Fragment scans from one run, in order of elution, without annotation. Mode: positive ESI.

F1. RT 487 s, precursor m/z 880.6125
880.6113 [100]
879.0720 [6]
878.5925 [6]
878.3474 [8]
878.0942 [5]
877.8471 [5]
867.3275 [4]
841.8254 [3]
795.5874 [4]
217.0857 [3]

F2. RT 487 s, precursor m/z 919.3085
919.3073 [100]
915.9800 [6]
915.6425 [8]
915.3092 [11]
914.9700 [6]
900.9604 [13]
900.6285 [37]
900.2949 [73]
899.9603 [90]
899.6252 [63]

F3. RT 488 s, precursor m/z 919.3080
919.3065 [100]
915.6465 [8]
915.3025 [12]
900.9611 [18]
900.6273 [47]
900.2949 [75]
899.9600 [93]
899.6248 [77]
899.2832 [5]
878.0936 [5]

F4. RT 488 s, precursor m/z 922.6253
920.3096 [21]
919.9758 [36]
919.6410 [74]
919.3079 [88]
918.9741 [49]
900.9661 [16]
900.6302 [40]
900.2941 [74]
899.9605 [100]
899.6248 [64]

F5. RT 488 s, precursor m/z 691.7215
691.7217 [100]
688.4455 [30]
680.9658 [14]
680.7136 [19]
680.4592 [19]
679.4534 [8]
583.3853 [10]
467.8022 [12]
380.2323 [10]
240.9477 [13]

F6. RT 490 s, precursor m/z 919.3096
919.3102 [100]
916.0975 [5]
915.6365 [7]
915.2988 [8]
901.2943 [9]
900.9614 [15]
900.6305 [39]
900.2999 [61]
899.9613 [88]
899.6247 [60]

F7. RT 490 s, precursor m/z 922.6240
920.3185 [24]
919.9801 [46]
919.6412 [92]
919.3079 [100]
918.9730 [70]
900.9628 [18]
900.6294 [38]
900.2951 [72]
899.9611 [95]
899.6272 [75]

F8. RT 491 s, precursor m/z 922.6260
920.3159 [22]
919.9783 [43]
919.6431 [80]
919.3078 [100]
918.9728 [63]
900.9622 [18]
900.6287 [44]
900.2968 [69]
899.9625 [97]
899.6274 [68]

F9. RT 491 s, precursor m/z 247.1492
165.0863 [6]
149.0612 [5]
148.0588 [26]
125.0566 [6]
124.0558 [100]
107.0272 [11]
86.0635 [5]
83.0233 [5]

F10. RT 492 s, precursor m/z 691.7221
691.7190 [100]
689.4533 [28]
688.4501 [60]
680.7172 [14]
680.4695 [15]
667.4531 [11]
554.8729 [10]
438.2841 [14]
176.0424 [12]
175.0068 [11]

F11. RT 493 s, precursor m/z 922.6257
920.3174 [23]
919.9787 [49]
919.6451 [83]
919.3091 [94]
918.9745 [56]
900.9633 [19]
900.6328 [42]
900.2971 [69]
899.9624 [100]
899.6251 [75]

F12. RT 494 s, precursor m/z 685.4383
685.4382 [100]

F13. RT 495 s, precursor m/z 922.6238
920.3107 [26]
919.9788 [40]
919.6423 [73]
919.3090 [100]
918.9742 [63]
900.9661 [18]
900.6319 [45]
900.2952 [80]
899.9609 [93]
899.6252 [62]

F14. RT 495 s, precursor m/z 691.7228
691.7207 [46]
689.4550 [14]
688.4473 [100]
687.4456 [9]
680.9646 [5]
680.7123 [6]
680.4604 [8]
554.3686 [4]
525.3485 [5]
254.9658 [7]

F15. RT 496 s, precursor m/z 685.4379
685.4378 [100]

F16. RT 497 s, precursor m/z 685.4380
685.4377 [100]

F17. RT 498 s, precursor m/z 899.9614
899.9599 [100]
880.9443 [2]
880.6125 [3]
880.2755 [2]
699.4777 [2]
525.3505 [2]
467.3035 [3]
438.2791 [2]
240.9496 [5]
172.9546 [3]

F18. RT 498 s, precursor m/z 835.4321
687.4459 [11]
686.4412 [39]
685.4379 [100]

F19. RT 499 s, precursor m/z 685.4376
685.4373 [100]

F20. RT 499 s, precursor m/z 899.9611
899.9613 [100]
880.6126 [3]
880.2693 [2]
583.3945 [2]
554.3739 [2]
496.3209 [2]
438.2817 [2]
409.2567 [2]
240.9501 [4]
172.9555 [4]

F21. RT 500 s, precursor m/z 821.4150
819.8003 [3]
703.4471 [2]
687.4430 [11]
686.4394 [41]
685.4366 [100]
158.1273 [9]

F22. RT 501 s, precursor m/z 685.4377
685.4371 [100]

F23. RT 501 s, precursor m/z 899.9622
899.9599 [100]
641.4325 [2]
554.3690 [2]
525.3494 [3]
496.3260 [3]
467.8057 [2]
438.2833 [2]
380.2396 [2]
240.9486 [6]
172.9552 [4]

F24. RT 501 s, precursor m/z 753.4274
750.5068 [2]
750.2602 [3]
687.4440 [12]
686.4404 [43]
685.4374 [100]
88.0760 [10]

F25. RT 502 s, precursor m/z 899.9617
899.9617 [100]
685.4359 [2]
612.9129 [1]
612.4133 [2]
525.3518 [2]
496.3232 [2]
467.3017 [2]
438.2814 [2]
240.9488 [6]
172.9547 [5]

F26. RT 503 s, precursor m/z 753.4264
688.4476 [2]
687.4450 [11]
686.4404 [49]
685.4371 [100]
88.0762 [7]

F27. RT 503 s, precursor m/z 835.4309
687.4432 [11]
686.4402 [42]
685.4373 [100]

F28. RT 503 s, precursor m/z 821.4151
687.4444 [11]
686.4408 [40]
685.4378 [100]
158.1278 [7]

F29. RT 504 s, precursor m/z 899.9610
899.9589 [100]
685.4337 [2]
583.8950 [1]
554.3660 [2]
525.3460 [2]
496.3241 [2]
467.3024 [2]
438.2804 [1]
240.9480 [6]
172.9551 [5]

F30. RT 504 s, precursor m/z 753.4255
687.4438 [12]
686.4415 [46]
685.4363 [100]
88.0761 [6]

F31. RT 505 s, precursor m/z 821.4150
687.4448 [11]
686.4388 [41]
685.4362 [100]
158.1272 [4]

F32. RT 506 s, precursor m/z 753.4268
687.4432 [11]
686.4409 [45]
685.4374 [100]
88.0758 [8]

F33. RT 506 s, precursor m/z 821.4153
687.4439 [12]
686.4407 [43]
685.4377 [100]
158.1288 [5]

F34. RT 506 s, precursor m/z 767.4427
765.2686 [3]
765.0220 [4]
764.7695 [6]
764.5165 [2]
687.4446 [10]
686.4407 [46]
685.4374 [100]
103.0960 [3]
102.0940 [27]
101.0367 [3]

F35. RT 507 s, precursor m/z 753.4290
687.4450 [11]
686.4424 [44]
685.4384 [100]
88.0760 [6]

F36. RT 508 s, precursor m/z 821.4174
687.4446 [11]
686.4413 [45]
685.4392 [100]
158.1278 [6]

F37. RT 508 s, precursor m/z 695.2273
695.2264 [100]
692.7302 [3]
692.2230 [13]
691.9742 [17]
691.7202 [19]
681.2122 [15]
680.9658 [26]
680.7139 [34]
680.4672 [13]
525.3531 [3]

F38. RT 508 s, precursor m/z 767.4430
765.2698 [3]
765.0303 [3]
764.7725 [4]
688.4537 [3]
687.4457 [11]
686.4412 [50]
685.4387 [100]
102.0942 [24]
101.0382 [2]

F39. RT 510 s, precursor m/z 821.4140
687.4430 [11]
686.4395 [46]
685.4366 [100]
158.1278 [7]

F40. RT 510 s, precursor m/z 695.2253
695.2247 [100]
692.4725 [9]
692.2204 [20]
691.9706 [23]
691.7205 [25]
681.4673 [8]
681.2185 [15]
680.9655 [34]
680.7169 [36]
680.4616 [18]

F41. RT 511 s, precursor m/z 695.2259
695.2258 [100]
692.4816 [6]
692.2234 [10]
691.9695 [19]
691.7197 [17]
681.4608 [6]
681.2233 [11]
680.9646 [26]
680.7145 [33]
680.4634 [22]

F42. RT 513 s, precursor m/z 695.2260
695.2252 [100]
692.4719 [5]
692.2219 [11]
691.9734 [16]
691.7240 [18]
691.4728 [4]
681.2191 [17]
680.9655 [31]
680.7167 [28]
680.4617 [21]

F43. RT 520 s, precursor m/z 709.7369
709.7358 [100]
706.7373 [44]
706.4842 [98]
706.2336 [83]
695.7262 [32]
695.4769 [41]
695.2233 [80]
694.9763 [51]
663.4537 [32]
559.5175 [35]

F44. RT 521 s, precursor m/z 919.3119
919.3094 [100]
916.3585 [3]
916.1063 [5]
915.3176 [4]
901.2947 [4]
900.9655 [8]
900.6312 [26]
900.2988 [44]
899.9623 [65]
899.6291 [44]

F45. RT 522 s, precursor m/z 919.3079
919.3091 [100]
916.0977 [5]
915.8481 [5]
915.6046 [4]
900.9634 [12]
900.6302 [27]
900.2973 [46]
899.9614 [55]
899.6286 [39]
438.2817 [4]

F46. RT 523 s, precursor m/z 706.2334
706.2344 [100]
704.4346 [25]
703.4270 [58]
694.9742 [17]
691.7287 [9]
663.4545 [24]
607.3869 [18]
559.5190 [28]
551.3221 [19]
495.2615 [10]

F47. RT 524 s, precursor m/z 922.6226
920.3076 [21]
919.9768 [44]
919.6407 [77]
919.3071 [100]
918.9719 [49]
900.9612 [12]
900.6270 [23]
900.2954 [43]
899.9589 [61]
899.6237 [43]

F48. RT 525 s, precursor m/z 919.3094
919.3079 [100]
916.1016 [6]
915.8469 [5]
915.6107 [4]
900.9655 [9]
900.6270 [22]
900.2949 [40]
899.9607 [66]
899.6262 [38]
254.9623 [3]

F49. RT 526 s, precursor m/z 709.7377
709.7358 [100]
706.9841 [21]
706.7336 [37]
706.4832 [55]
706.2323 [47]
695.7251 [20]
695.4766 [31]
695.2248 [56]
694.9721 [33]
559.5137 [19]

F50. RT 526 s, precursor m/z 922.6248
920.3121 [19]
919.9742 [46]
919.6423 [79]
919.3079 [100]
918.9709 [61]
900.9608 [15]
900.6306 [27]
900.2939 [42]
899.9597 [59]
899.6248 [45]

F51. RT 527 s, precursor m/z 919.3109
919.3095 [100]
916.3583 [4]
916.1098 [4]
915.6460 [4]
901.2950 [3]
900.9675 [10]
900.6307 [19]
900.2989 [38]
899.9639 [55]
899.6285 [33]

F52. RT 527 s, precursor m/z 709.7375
709.7357 [100]
706.9867 [22]
706.7354 [38]
706.4867 [55]
706.2343 [76]
695.7276 [23]
695.4761 [53]
695.2234 [49]
694.9781 [34]
559.5203 [21]

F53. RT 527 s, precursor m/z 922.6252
920.3105 [20]
919.9763 [41]
919.6418 [75]
919.3091 [100]
918.9760 [55]
900.9655 [10]
900.6324 [17]
900.2972 [41]
899.9603 [50]
899.6257 [36]

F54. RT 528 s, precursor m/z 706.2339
706.2357 [100]
704.4371 [29]
703.4277 [49]
694.9763 [12]
663.4583 [21]
608.3943 [11]
607.3900 [23]
559.5121 [30]
551.3249 [18]
438.2822 [12]

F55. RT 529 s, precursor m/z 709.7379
709.7378 [100]
706.9857 [29]
706.7352 [46]
706.4813 [61]
706.2314 [61]
705.9791 [19]
695.4742 [40]
695.2263 [51]
694.9745 [38]
663.4554 [18]

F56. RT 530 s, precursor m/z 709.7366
709.7363 [100]
706.9847 [18]
706.7364 [31]
706.4840 [58]
706.2324 [58]
705.9857 [14]
695.7270 [21]
695.4743 [36]
695.2262 [41]
694.9756 [32]

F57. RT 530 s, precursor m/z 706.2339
706.2347 [100]
704.4338 [13]
703.4351 [31]
695.2284 [9]
694.9784 [23]
663.4562 [18]
607.3936 [16]
559.5131 [17]
551.3262 [15]
495.2607 [9]

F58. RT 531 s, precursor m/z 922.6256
920.3111 [25]
919.9785 [51]
919.6429 [90]
919.3077 [100]
918.9752 [67]
900.9665 [9]
900.6260 [22]
900.2952 [32]
899.9625 [51]
899.6257 [41]

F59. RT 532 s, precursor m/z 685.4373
685.4371 [100]
685.3441 [1]

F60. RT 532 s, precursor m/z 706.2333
706.2300 [100]
704.4218 [10]
703.4272 [22]
695.2250 [11]
694.9706 [9]
663.4551 [24]
608.3933 [11]
607.3954 [21]
559.5152 [12]
254.9654 [10]

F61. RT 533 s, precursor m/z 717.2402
717.2380 [100]
695.9809 [15]
695.7244 [14]
695.4764 [19]
695.2278 [32]
681.4653 [12]
681.2123 [26]
680.9682 [59]
680.7202 [29]
680.4631 [16]

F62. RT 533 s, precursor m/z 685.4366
685.4360 [100]

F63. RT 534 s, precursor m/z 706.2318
706.2289 [100]
703.4197 [19]
695.2216 [15]
694.9692 [13]
663.4495 [12]
607.3904 [8]
551.3250 [9]
496.3326 [6]
467.3040 [7]
380.2381 [7]

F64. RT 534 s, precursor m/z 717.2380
717.2404 [100]
705.9726 [12]
695.7339 [12]
695.4702 [35]
695.2253 [52]
694.9658 [36]
681.2125 [32]
680.9655 [29]
680.7121 [35]
680.4627 [31]

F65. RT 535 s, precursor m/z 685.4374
685.4369 [100]
519.2574 [1]

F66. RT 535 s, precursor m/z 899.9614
899.9600 [100]
898.3835 [2]
897.3312 [3]
897.0981 [2]
856.0918 [2]
670.4507 [2]
612.4147 [2]
525.3458 [2]
496.3256 [2]
467.3045 [2]

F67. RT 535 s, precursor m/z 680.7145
680.7146 [100]
663.4534 [2]
621.4235 [2]
608.3923 [2]
607.3922 [7]
583.3954 [2]
551.3270 [3]
496.3184 [2]
495.2570 [3]
467.3039 [3]

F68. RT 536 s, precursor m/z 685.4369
685.4370 [100]

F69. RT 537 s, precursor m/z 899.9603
899.9603 [100]
898.3747 [2]
897.3429 [2]
856.3310 [2]
583.3842 [2]
554.3698 [2]
525.3434 [2]
438.2800 [2]
409.2556 [2]
273.1691 [2]

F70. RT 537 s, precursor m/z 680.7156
680.7137 [100]
663.4588 [4]
608.3898 [3]
607.3901 [4]
551.3277 [6]
525.3534 [2]
495.2624 [4]
467.3010 [2]
380.2316 [3]
351.2103 [2]

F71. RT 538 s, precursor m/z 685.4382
685.4381 [100]
172.9529 [1]

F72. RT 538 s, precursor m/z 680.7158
680.7152 [100]
663.4584 [3]
607.3891 [6]
551.3251 [3]
525.8485 [3]
525.3431 [3]
495.2667 [3]
467.3011 [2]
438.2767 [2]
409.2569 [3]

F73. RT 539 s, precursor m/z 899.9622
899.9620 [100]
897.5839 [2]
856.3301 [2]
583.3931 [3]
554.3688 [3]
496.8263 [2]
496.3208 [2]
467.3018 [3]
438.2797 [2]
409.2614 [2]

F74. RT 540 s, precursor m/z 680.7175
680.7171 [100]
663.4628 [3]
607.3928 [5]
496.3273 [6]
495.2613 [4]
467.3038 [4]
438.2888 [2]
409.2618 [3]
186.1011 [3]
176.0428 [3]

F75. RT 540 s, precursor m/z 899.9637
899.9623 [100]
897.5862 [2]
896.6126 [2]
856.3379 [2]
856.0770 [2]
583.3901 [2]
525.3503 [3]
496.3237 [5]
438.2832 [2]
409.2618 [2]

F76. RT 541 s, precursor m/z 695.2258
695.2260 [100]
691.9711 [3]
681.4649 [3]
681.2168 [7]
680.9673 [13]
680.7156 [16]
680.4666 [11]
496.3210 [2]
438.2768 [2]
409.2618 [2]

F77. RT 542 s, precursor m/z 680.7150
680.7145 [100]
677.4542 [2]
664.4515 [2]
663.4553 [3]
607.3874 [6]
551.3220 [4]
495.2585 [3]
240.9465 [3]
214.9490 [3]
172.9536 [3]

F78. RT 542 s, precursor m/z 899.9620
899.9620 [100]
898.3755 [2]
897.5848 [2]
897.3276 [2]
856.0819 [2]
757.5201 [2]
641.4361 [2]
496.3290 [2]
467.3027 [2]
438.2784 [2]

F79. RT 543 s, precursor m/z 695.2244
695.2247 [100]
692.2359 [2]
691.9711 [2]
681.4699 [2]
681.2191 [6]
680.9662 [8]
680.7142 [13]
680.4647 [7]
554.3698 [2]
525.3504 [2]

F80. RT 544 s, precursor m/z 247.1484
165.0890 [7]
148.0583 [24]
125.0568 [4]
124.0558 [100]
107.0264 [5]
83.0224 [10]

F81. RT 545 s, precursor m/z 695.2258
695.2271 [100]
681.7162 [2]
681.4651 [2]
681.2159 [5]
680.9686 [11]
680.7170 [12]
680.4634 [8]
583.3933 [2]
525.3494 [3]
351.2110 [2]

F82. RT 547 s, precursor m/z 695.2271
695.2269 [100]
691.7225 [2]
681.4699 [3]
681.2172 [6]
680.9667 [11]
680.7153 [16]
680.4637 [10]
525.3488 [3]
496.3257 [3]
438.2791 [2]

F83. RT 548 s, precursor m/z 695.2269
695.2247 [100]
681.4739 [3]
681.2162 [4]
680.9630 [12]
680.7173 [11]
680.4635 [7]
554.3694 [3]
525.3491 [3]
496.3226 [2]
467.3032 [3]

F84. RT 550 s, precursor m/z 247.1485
206.1183 [6]
189.0904 [6]
172.0888 [3]
165.0881 [10]
148.0590 [26]
125.0583 [10]
124.0559 [100]
107.0256 [9]
65.9932 [3]

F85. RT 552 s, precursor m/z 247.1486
202.1280 [3]
165.0873 [13]
148.0592 [24]
125.0592 [7]
124.0560 [100]
107.0260 [13]
83.0223 [3]

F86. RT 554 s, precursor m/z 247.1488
165.0884 [10]
148.0591 [29]
125.0593 [9]
124.0560 [100]
107.0270 [4]
86.0605 [2]

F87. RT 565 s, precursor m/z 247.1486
165.0881 [8]
148.0598 [28]
125.0584 [12]
124.0558 [100]
120.0494 [5]
110.0404 [5]
107.0268 [12]
83.0232 [10]

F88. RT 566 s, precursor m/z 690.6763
682.3525 [18]
429.2090 [28]
428.2063 [100]
380.1630 [20]
331.1492 [46]
323.1590 [21]
278.1349 [19]
269.0904 [24]
226.0986 [27]
120.0487 [24]

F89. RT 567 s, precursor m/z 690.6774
429.2085 [27]
428.2076 [100]
380.1607 [20]
331.1494 [48]
323.1589 [26]
278.1342 [20]
269.0898 [23]
226.0984 [25]
195.0909 [22]
120.0493 [32]

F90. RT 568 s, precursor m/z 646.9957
429.2071 [24]
428.2066 [100]
419.7118 [28]
363.1673 [34]
331.1503 [39]
323.1573 [27]
278.1336 [21]
266.1097 [33]
226.0988 [30]
120.0493 [33]

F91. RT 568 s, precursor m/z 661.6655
526.2651 [10]
380.1602 [12]
342.1727 [17]
341.1699 [100]
278.1333 [10]
269.0911 [11]
245.1125 [12]
244.1109 [63]
147.0490 [12]
120.0491 [15]

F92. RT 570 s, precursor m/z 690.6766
429.2098 [26]
428.2071 [100]
397.1559 [21]
331.1489 [53]
323.1593 [23]
296.1469 [18]
278.1340 [19]
269.0912 [20]
226.0983 [30]
120.0491 [28]

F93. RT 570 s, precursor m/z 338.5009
292.9707 [13]
244.1471 [49]
217.1129 [20]
147.0849 [30]
130.0555 [20]
129.0719 [33]
120.0489 [18]
110.0386 [100]
84.0438 [26]
70.0254 [21]

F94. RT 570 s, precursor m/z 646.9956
429.2104 [36]
428.2067 [100]
419.7123 [28]
395.2215 [24]
363.1670 [31]
331.1475 [43]
266.1086 [31]
226.0993 [28]
195.0901 [24]
120.0491 [33]

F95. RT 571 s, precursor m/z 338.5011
292.9703 [13]
244.1472 [57]
217.1127 [16]
147.0844 [31]
130.0563 [17]
129.0723 [35]
120.0495 [15]
110.0383 [100]
84.0435 [19]
70.0254 [24]

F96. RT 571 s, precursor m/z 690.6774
429.2087 [25]
428.2072 [100]
395.2198 [18]
331.1490 [42]
323.1581 [23]
278.1340 [18]
269.0909 [22]
226.0991 [24]
195.0903 [17]
120.0489 [23]

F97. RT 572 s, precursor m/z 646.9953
428.2068 [100]
419.7109 [26]
363.1687 [26]
331.1489 [41]
323.1588 [24]
278.1353 [22]
266.1080 [25]
226.0988 [23]
212.1192 [18]
120.0499 [31]

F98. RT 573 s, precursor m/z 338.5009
292.9712 [16]
244.1466 [50]
217.1119 [16]
147.0848 [28]
130.0565 [19]
129.0721 [31]
120.0498 [14]
110.0383 [100]
84.0434 [19]
70.0254 [22]

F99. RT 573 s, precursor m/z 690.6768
429.2076 [25]
428.2075 [100]
395.2189 [18]
380.1614 [18]
331.1490 [41]
323.1581 [26]
278.1355 [18]
269.0896 [22]
226.0981 [26]
120.0493 [30]

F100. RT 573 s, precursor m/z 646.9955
429.2095 [29]
428.2056 [100]
419.7121 [42]
363.1673 [33]
331.1487 [48]
323.1569 [27]
266.1080 [39]
226.0993 [32]
195.0904 [26]
120.0489 [53]

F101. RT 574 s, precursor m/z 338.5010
292.9702 [18]
266.1439 [16]
244.1471 [51]
147.0847 [21]
130.0562 [19]
129.0716 [25]
120.0491 [13]
110.0384 [100]
84.0435 [20]
70.0251 [23]

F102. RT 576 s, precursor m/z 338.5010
292.9717 [19]
244.1476 [54]
217.1127 [16]
147.0845 [28]
130.0560 [20]
129.0720 [30]
120.0493 [13]
110.0382 [100]
84.0437 [23]
70.0251 [29]

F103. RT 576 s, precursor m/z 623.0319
623.0317 [82]
558.0142 [33]
540.0031 [100]
477.9834 [37]
475.9888 [22]
455.9801 [19]
415.9644 [12]
413.9674 [12]
393.9623 [23]
331.9420 [11]

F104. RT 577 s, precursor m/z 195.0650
195.0645 [19]
150.9409 [87]
142.9252 [29]
138.0369 [83]
132.9285 [100]
123.0108 [15]
114.9154 [13]
110.0387 [23]
72.8980 [30]
70.9183 [18]

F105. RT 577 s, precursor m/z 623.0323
623.0316 [79]
558.0146 [35]
540.0032 [100]
477.9841 [41]
475.9883 [25]
455.9823 [23]
415.9652 [15]
413.9693 [17]
393.9624 [28]
331.9422 [13]

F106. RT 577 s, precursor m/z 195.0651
195.0640 [28]
155.9471 [14]
150.9414 [81]
142.9254 [26]
138.0371 [100]
132.9285 [96]
123.0112 [13]
114.9163 [14]
110.0380 [28]
72.8980 [28]

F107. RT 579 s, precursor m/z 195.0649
195.0648 [28]
150.9416 [67]
142.9255 [23]
138.0372 [100]
132.9285 [76]
123.0118 [15]
114.9154 [13]
110.0379 [34]
72.8981 [30]
70.9184 [17]

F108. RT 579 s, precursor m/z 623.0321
623.0306 [81]
558.0142 [34]
540.0027 [100]
477.9846 [38]
475.9889 [22]
455.9808 [20]
415.9640 [13]
413.9692 [15]
393.9626 [26]
331.9416 [11]

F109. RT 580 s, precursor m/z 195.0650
195.0647 [24]
155.9472 [8]
150.9417 [50]
142.9249 [12]
138.0372 [100]
132.9288 [52]
123.0119 [14]
110.0383 [32]
72.8977 [20]
70.9182 [14]

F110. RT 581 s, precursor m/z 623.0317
623.0324 [81]
558.0148 [34]
540.0040 [100]
477.9844 [39]
475.9883 [22]
455.9816 [21]
415.9638 [13]
413.9691 [15]
393.9620 [22]
331.9417 [12]

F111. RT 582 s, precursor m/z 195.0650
195.0648 [26]
150.9410 [38]
142.9250 [14]
138.0370 [100]
132.9283 [49]
123.0114 [17]
110.0384 [47]
83.0230 [12]
72.8980 [18]
70.9174 [10]

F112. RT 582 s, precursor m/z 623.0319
623.0316 [84]
558.0143 [33]
540.0025 [100]
477.9845 [37]
475.9888 [22]
455.9810 [21]
415.9644 [13]
413.9689 [15]
393.9620 [22]
331.9401 [12]

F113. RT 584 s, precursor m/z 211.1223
211.1232 [11]
156.0492 [12]
154.0465 [18]
150.9407 [14]
138.0979 [18]
132.9281 [16]
110.0383 [100]
98.0252 [16]
83.0236 [16]
70.0254 [34]

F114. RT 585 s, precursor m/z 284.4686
235.1000 [24]
231.1051 [11]
228.1256 [16]
211.0980 [37]
207.1002 [10]
169.0728 [12]
156.0502 [40]
111.0419 [11]
110.0382 [100]
70.0255 [13]

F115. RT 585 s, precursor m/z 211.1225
211.1239 [10]
156.0497 [9]
154.0463 [18]
150.9409 [12]
132.9286 [14]
110.0380 [100]
98.0248 [14]
93.0096 [17]
83.0228 [20]
70.0254 [25]

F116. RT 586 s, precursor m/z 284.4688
235.1000 [33]
231.1053 [13]
228.1255 [17]
211.0979 [40]
207.1024 [12]
162.0754 [10]
156.0497 [41]
152.0433 [9]
110.0383 [100]
70.0247 [16]

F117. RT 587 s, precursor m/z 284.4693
235.1003 [22]
231.1065 [11]
228.1256 [17]
211.0972 [41]
207.1027 [11]
185.0799 [9]
162.0757 [9]
156.0499 [42]
110.0387 [100]
70.0253 [15]

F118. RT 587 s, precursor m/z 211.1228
162.0755 [12]
154.0462 [16]
150.9420 [15]
138.0992 [13]
132.9297 [14]
110.0382 [100]
98.0251 [14]
93.0094 [20]
83.0228 [20]
70.0256 [22]

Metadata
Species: Paenibacillus
MS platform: impact HD
Time: 48 h
Treatment: coffee extract
Material: bacterial culture extract
Medium: BHI
Dataset: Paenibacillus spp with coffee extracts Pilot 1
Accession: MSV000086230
